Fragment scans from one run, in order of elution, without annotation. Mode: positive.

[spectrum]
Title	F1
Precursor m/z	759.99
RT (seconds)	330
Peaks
238.20: 37
266.84: 93
282.00: 59
282.75: 69
284.28: 35
297.51: 105
298.48: 999
299.57: 589
300.54: 238
342.30: 27
346.71: 30
354.73: 38
355.78: 79
358.38: 180
359.40: 123
360.41: 74
369.27: 27
374.26: 34
390.01: 21
416.74: 110
428.77: 392
429.75: 388
430.75: 194
502.79: 490
503.74: 804
504.71: 431
519.79: 40
520.84: 21
535.72: 58
741.64: 145
742.65: 40
759.77: 69

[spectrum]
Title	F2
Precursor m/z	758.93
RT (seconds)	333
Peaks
238.29: 20
266.73: 40
267.74: 30
280.85: 115
282.44: 61
283.67: 22
284.67: 48
296.92: 21
298.46: 999
299.48: 306
312.90: 26
344.58: 30
356.01: 21
358.38: 145
359.48: 88
415.73: 30
428.73: 419
429.75: 94
502.72: 831
503.74: 188
534.27: 22
740.63: 63
741.70: 27
758.90: 32

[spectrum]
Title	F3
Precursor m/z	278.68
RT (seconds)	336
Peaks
119.85: 110
143.67: 59
148.79: 515
164.76: 74
166.58: 614
181.65: 36
202.33: 74
203.83: 412
204.59: 999
210.09: 46
215.63: 27
216.96: 51
222.25: 133
222.96: 44
236.59: 22
242.52: 64
249.76: 21
250.74: 136
259.61: 78
260.66: 272
262.01: 130
262.66: 87
263.59: 86
269.52: 59

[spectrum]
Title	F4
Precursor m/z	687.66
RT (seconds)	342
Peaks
225.82: 27
238.45: 32
326.92: 23
354.84: 40
355.65: 104
356.87: 85
358.11: 81
359.62: 113
360.46: 151
362.17: 53
371.62: 57
373.77: 45
428.75: 90
429.86: 452
430.82: 608
431.73: 999
432.92: 32
446.10: 24
447.36: 28
448.40: 37
462.47: 26
653.54: 23
669.47: 98
685.92: 21

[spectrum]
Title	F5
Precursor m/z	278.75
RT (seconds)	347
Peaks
112.63: 56
148.85: 306
151.43: 28
166.57: 365
180.67: 36
200.95: 45
204.42: 999
209.73: 21
218.18: 32
218.95: 79
220.92: 49
222.39: 50
235.98: 70
249.53: 43
250.25: 87
251.25: 84
259.75: 141
260.62: 107
264.58: 53
266.71: 32
278.74: 197

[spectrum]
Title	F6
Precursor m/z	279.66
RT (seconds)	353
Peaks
138.44: 23
148.77: 121
165.97: 33
166.64: 316
167.54: 23
203.56: 43
204.52: 999
205.65: 55
222.65: 22
243.32: 28
246.94: 26
260.80: 46
279.98: 80

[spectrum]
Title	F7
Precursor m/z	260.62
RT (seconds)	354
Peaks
130.34: 21
136.20: 29
146.84: 29
154.79: 20
164.78: 32
168.73: 25
182.71: 178
184.62: 33
196.60: 61
200.57: 39
207.05: 21
212.88: 26
224.66: 149
228.24: 84
233.72: 35
242.06: 190
242.68: 999
243.66: 23
260.91: 686

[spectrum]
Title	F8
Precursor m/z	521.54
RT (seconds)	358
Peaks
222.96: 25
239.54: 22
297.48: 38
298.49: 59
300.38: 59
301.80: 28
312.46: 51
314.98: 23
333.44: 34
349.91: 31
351.24: 240
352.11: 24
356.96: 21
365.33: 52
391.66: 21
395.55: 556
408.96: 69
409.62: 999
475.60: 28
504.68: 138
508.31: 31
511.91: 35

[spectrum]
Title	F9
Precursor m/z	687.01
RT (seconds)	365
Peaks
284.76: 21
298.40: 61
354.71: 70
355.84: 56
358.19: 158
359.38: 77
360.42: 143
361.47: 84
372.18: 35
428.79: 331
429.76: 461
430.73: 999
431.77: 521
446.76: 21
462.35: 35
668.72: 76
686.84: 141

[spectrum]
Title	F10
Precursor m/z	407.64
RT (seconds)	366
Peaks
128.73: 193
146.41: 104
148.83: 342
164.75: 242
166.53: 302
188.37: 163
214.93: 99
260.31: 235
269.51: 64
276.50: 113
278.81: 999
284.57: 44
287.80: 36
290.19: 27
292.65: 217
294.82: 400
318.81: 89
321.46: 73
326.59: 79
348.84: 54
361.85: 189
363.55: 96
374.91: 143
379.38: 135
385.76: 115
388.66: 232
389.86: 231
390.77: 124
407.50: 216

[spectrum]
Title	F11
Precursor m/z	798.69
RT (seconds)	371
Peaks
438.68: 98
447.07: 209
548.64: 582
557.22: 505
576.72: 147
589.90: 815
592.96: 571
629.93: 999
670.80: 495
684.32: 97
700.09: 760
701.97: 254
737.83: 421
746.64: 451
766.47: 76
776.87: 105
782.30: 235

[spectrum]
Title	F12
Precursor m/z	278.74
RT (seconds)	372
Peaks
98.22: 73
122.92: 102
131.72: 92
148.75: 487
160.44: 70
165.57: 106
166.60: 959
186.75: 51
188.47: 140
198.14: 51
203.71: 169
204.53: 999
209.77: 38
216.86: 66
222.51: 144
232.05: 94
232.86: 146
242.56: 57
245.73: 158
250.65: 130
259.63: 115
260.67: 449
278.83: 342

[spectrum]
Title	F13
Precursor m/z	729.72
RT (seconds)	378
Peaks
409.27: 336
429.11: 160
459.34: 793
595.59: 999
601.85: 103
610.34: 404
654.06: 248
681.17: 164
682.89: 453
685.41: 623

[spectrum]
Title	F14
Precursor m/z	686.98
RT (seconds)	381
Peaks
284.72: 34
296.68: 36
344.16: 26
354.68: 61
355.67: 23
356.69: 57
357.64: 56
358.69: 129
359.44: 83
360.54: 110
361.44: 64
373.74: 39
376.40: 24
428.76: 409
429.80: 535
430.79: 999
431.79: 426
446.90: 73
462.55: 24
490.87: 21
643.23: 38
652.75: 33
668.63: 84
686.88: 170

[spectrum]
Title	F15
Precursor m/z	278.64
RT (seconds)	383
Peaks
114.90: 21
119.88: 53
124.54: 36
148.87: 444
151.49: 22
166.59: 552
180.21: 91
186.82: 58
188.49: 50
189.69: 148
204.40: 999
209.92: 40
214.15: 58
218.86: 105
219.82: 27
222.84: 33
224.73: 51
233.70: 46
235.73: 36
242.53: 117
244.38: 25
245.36: 105
246.27: 75
247.86: 152
250.88: 22
260.59: 592
262.02: 24
266.32: 88
278.80: 712

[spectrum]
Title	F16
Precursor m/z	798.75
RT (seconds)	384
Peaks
343.36: 146
502.86: 444
516.31: 310
519.38: 184
599.16: 563
612.59: 269
620.91: 567
622.89: 427
683.04: 277
739.18: 999
754.99: 217
771.47: 108
778.91: 638
780.66: 489

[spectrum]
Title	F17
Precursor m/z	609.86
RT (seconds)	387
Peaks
238.54: 117
284.60: 141
298.48: 98
354.74: 999
370.19: 26
370.90: 52
372.42: 50
386.33: 32
414.58: 29
522.47: 21
576.62: 37
609.97: 134

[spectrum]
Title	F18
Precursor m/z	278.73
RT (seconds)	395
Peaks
85.63: 53
115.74: 50
125.55: 27
143.46: 23
146.96: 80
148.82: 409
166.60: 379
180.01: 28
183.84: 60
192.70: 60
200.83: 26
203.34: 79
204.48: 999
217.63: 38
220.82: 35
232.86: 101
233.75: 21
234.91: 28
236.86: 59
241.99: 54
258.92: 92
259.92: 109
260.67: 225
261.97: 65
263.81: 111
278.82: 759

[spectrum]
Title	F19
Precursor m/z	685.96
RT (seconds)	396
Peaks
224.95: 38
284.69: 22
354.88: 113
355.86: 76
356.80: 122
357.68: 37
358.52: 182
359.51: 231
360.48: 120
372.60: 52
373.58: 38
374.63: 36
388.13: 28
428.79: 688
429.82: 999
430.78: 890
446.47: 66
447.76: 21
460.80: 23
461.95: 31
667.49: 56
683.99: 63
685.78: 185

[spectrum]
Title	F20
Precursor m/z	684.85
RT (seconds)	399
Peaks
284.61: 38
354.74: 127
355.73: 47
357.51: 44
358.38: 254
359.51: 50
428.76: 999
429.78: 290
444.45: 42
460.77: 42
666.50: 59
684.78: 30

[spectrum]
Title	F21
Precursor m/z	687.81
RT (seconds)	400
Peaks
238.30: 83
241.30: 28
300.84: 38
354.74: 62
355.66: 71
356.75: 41
357.67: 57
358.59: 92
359.71: 76
360.54: 67
361.36: 102
362.73: 62
374.17: 58
375.36: 36
428.86: 133
429.83: 642
430.82: 999
431.79: 821
432.87: 131
445.47: 77
446.91: 32
448.41: 31
462.71: 32
463.48: 31
464.82: 28
576.56: 35
669.41: 94
687.74: 195

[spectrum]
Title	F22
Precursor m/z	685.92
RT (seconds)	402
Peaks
266.98: 22
284.67: 67
354.84: 133
355.81: 118
356.67: 38
358.42: 113
359.60: 111
360.49: 92
370.69: 22
428.82: 751
429.78: 999
430.76: 509
445.75: 114
667.63: 45
685.86: 133

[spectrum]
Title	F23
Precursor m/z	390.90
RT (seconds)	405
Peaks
112.52: 37
148.85: 999
166.62: 403
259.27: 37
260.30: 205
278.57: 876

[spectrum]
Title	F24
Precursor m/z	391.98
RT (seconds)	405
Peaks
112.47: 51
148.83: 719
149.90: 40
166.73: 251
167.62: 25
258.49: 53
259.38: 61
260.35: 673
278.63: 999
279.73: 45

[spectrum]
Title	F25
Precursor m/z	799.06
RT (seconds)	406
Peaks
319.00: 404
427.75: 531
519.79: 999
536.55: 259
584.33: 271
590.77: 793
595.09: 606
717.07: 524
722.13: 676
722.91: 305
738.88: 302
766.89: 101
780.38: 621
783.61: 113
790.50: 470
796.82: 601
798.68: 953

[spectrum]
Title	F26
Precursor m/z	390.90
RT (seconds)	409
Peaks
112.56: 29
148.84: 999
166.66: 487
260.28: 210
278.63: 809
358.64: 33

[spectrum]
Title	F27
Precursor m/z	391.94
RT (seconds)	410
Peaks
112.51: 48
148.85: 668
149.80: 26
166.09: 28
166.71: 247
180.64: 22
259.59: 87
260.42: 675
278.64: 999
279.57: 62
358.61: 27

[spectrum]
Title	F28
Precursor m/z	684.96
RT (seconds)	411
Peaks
354.71: 138
355.72: 44
357.28: 26
358.46: 180
359.49: 76
428.79: 999
429.77: 569
444.67: 52
445.71: 48
650.61: 48
651.63: 28
684.86: 107

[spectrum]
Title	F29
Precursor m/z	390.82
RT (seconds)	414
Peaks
112.05: 25
112.66: 52
148.85: 999
162.94: 22
166.65: 587
259.33: 42
260.43: 258
278.60: 858

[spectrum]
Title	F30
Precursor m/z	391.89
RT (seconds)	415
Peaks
112.52: 46
148.85: 772
166.61: 324
258.76: 37
259.54: 73
260.44: 539
277.95: 42
278.66: 999
358.74: 27

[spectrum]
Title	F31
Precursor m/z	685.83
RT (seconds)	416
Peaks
224.81: 24
298.59: 31
354.81: 56
355.83: 77
357.02: 32
358.52: 101
359.52: 78
360.42: 87
428.79: 434
429.79: 999
430.73: 270
445.37: 23
667.47: 47
685.81: 26

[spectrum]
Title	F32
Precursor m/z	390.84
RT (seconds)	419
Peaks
112.04: 27
148.83: 999
166.62: 472
259.71: 50
260.46: 185
277.78: 37
278.64: 771

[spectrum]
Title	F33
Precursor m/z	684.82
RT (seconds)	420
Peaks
285.72: 27
342.38: 27
354.74: 101
355.64: 54
358.37: 240
359.54: 35
370.35: 21
428.70: 999
429.80: 330
444.67: 31
459.77: 22
666.80: 40
683.15: 25
684.77: 26

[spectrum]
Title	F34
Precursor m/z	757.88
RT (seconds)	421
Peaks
266.65: 91
280.75: 26
282.50: 112
284.54: 34
296.80: 31
297.64: 35
298.47: 999
354.88: 49
356.94: 28
357.80: 30
358.48: 232
368.33: 25
414.62: 61
428.12: 35
428.74: 400
502.67: 562

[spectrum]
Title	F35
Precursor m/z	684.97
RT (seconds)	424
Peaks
238.48: 31
284.54: 27
285.73: 22
299.66: 28
354.73: 163
355.87: 36
358.34: 279
359.47: 184
372.47: 33
428.75: 999
429.72: 710
444.67: 54
446.04: 32
447.19: 37
650.60: 38
666.47: 31
684.86: 100

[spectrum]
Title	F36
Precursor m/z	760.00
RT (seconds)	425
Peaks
266.57: 57
268.01: 37
268.89: 29
280.85: 102
282.19: 96
282.88: 92
283.88: 23
284.62: 83
297.00: 68
298.54: 999
299.57: 468
300.59: 203
312.46: 51
342.18: 36
354.62: 61
356.08: 55
358.37: 209
359.41: 139
360.44: 101
372.40: 63
414.81: 100
416.44: 42
428.73: 430
429.77: 405
430.84: 168
446.73: 41
502.75: 467
503.75: 887
504.75: 527
519.90: 55
520.76: 21
534.63: 25
741.57: 129
742.97: 31
757.96: 23
759.90: 41

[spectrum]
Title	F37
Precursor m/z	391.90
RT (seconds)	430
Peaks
111.92: 29
112.58: 50
148.87: 756
166.67: 290
259.33: 39
260.38: 507
278.60: 999

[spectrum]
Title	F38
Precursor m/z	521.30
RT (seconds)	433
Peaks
208.98: 30
221.92: 28
271.12: 64
287.71: 37
296.87: 48
297.70: 39
298.38: 164
299.13: 76
300.40: 225
305.11: 52
314.08: 54
333.38: 86
349.52: 25
350.52: 112
351.35: 260
363.38: 38
365.64: 26
374.76: 94
381.81: 69
388.91: 30
392.53: 25
395.47: 993
407.94: 70
409.53: 999
414.82: 23
416.66: 80
421.74: 50
422.76: 38
426.46: 41
451.04: 42
458.79: 25
493.07: 55
503.52: 39
504.69: 255
507.46: 38
521.12: 203

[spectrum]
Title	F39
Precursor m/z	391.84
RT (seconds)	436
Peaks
112.38: 62
148.86: 696
149.62: 29
166.64: 308
258.63: 34
259.44: 24
260.36: 553
278.63: 999

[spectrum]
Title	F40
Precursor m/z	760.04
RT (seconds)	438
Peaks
238.28: 27
239.43: 29
266.82: 76
267.81: 29
268.86: 34
280.80: 78
281.82: 36
282.58: 57
284.85: 41
298.48: 999
299.63: 467
300.57: 218
325.01: 32
342.19: 27
354.75: 61
355.80: 38
356.85: 32
358.39: 151
359.53: 126
360.39: 60
414.75: 33
415.81: 37
416.85: 57
428.69: 251
429.68: 317
430.76: 116
502.04: 32
502.79: 314
503.73: 668
504.76: 407
608.18: 30
669.84: 25
741.51: 166
759.92: 54

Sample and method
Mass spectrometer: LCQ Advantage
Study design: Pseudomonas aeruginosa PA14 was grown with or without the bile acid taurolithocholic acid (TLCA) to see how it alters specialized metabolism. Extracts were separated into fractions A-G and analysed by tandem MS, with media-only and media plus TLCA controls.
This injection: treatment: taurolithocholic acid (TLCA); run type: medium control
Dataset: Biofilm inhibitor taurolithocholic acid alters colony morphology, specialized metabolism, and virulence of Pseudomonas aeruginosa
